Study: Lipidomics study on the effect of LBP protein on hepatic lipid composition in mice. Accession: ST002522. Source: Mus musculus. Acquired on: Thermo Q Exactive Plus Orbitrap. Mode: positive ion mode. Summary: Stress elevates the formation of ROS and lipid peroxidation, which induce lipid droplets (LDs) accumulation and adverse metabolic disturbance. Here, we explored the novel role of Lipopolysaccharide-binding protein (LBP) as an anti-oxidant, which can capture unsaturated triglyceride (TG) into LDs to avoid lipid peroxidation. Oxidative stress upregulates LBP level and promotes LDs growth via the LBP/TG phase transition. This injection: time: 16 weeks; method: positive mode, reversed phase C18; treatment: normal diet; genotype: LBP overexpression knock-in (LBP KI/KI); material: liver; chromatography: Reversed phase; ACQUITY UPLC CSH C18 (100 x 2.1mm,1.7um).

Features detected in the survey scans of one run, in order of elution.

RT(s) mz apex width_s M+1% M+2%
733 874.7895 2.1e5 7 - -
733 602.5522 1.2e5 6 - -
733 744.6305 1.1e5 7 - -
733 798.6058 1.1e5 8 72 -
733 269.2269 8.9e4 17 - -
735 413.2682 1.6e5 106 - -
735 826.6726 9.2e4 7 - -
736 480.5166 9.3e5 7 - -
738 780.5949 5.7e5 7 60 -
738 730.5789 3.9e5 8 45 -
738 802.5773 2.0e5 6 45 -
738 752.5620 1.6e5 8 - -
738 430.9161 1.4e5 31 - -
738 278.8946 1.3e5 57 - -
738 824.5588 1.1e5 6 - -
738 850.6787 9.8e4 6 - -
739 800.6565 2.8e5 7 45 -
739 719.5629 1.4e5 6 - -
739 362.9279 1.2e5 31 - -
740 806.6670 9.0e4 14 - -
742 769.5991 9.7e5 15 52 18
742 785.5724 3.3e5 11 35 -
742 972.7384 3.0e5 6 - -
743 790.6334 1.5e6 6 52 18
743 764.6439 6.7e5 13 50 -
743 812.6199 4.0e5 7 - -
743 933.6386 3.6e5 7 84 -
743 994.7214 3.4e5 7 - -
743 874.7883 2.8e5 4 - -
743 1039.6327 2.6e5 8 - -
743 792.6765 2.2e5 10 59 -
743 607.4730 2.1e5 7 - -
743 961.6177 1.3e5 7 - -
743 213.1496 9.2e4 61 - -
744 816.6507 1.8e6 13 57 15
744 836.1708 1.4e6 6 - -
744 591.4986 1.1e6 8 46 -
744 203.4186 9.8e5 7 15 -
744 203.4247 6.7e5 7 - -
744 971.6455 6.4e5 8 51 20
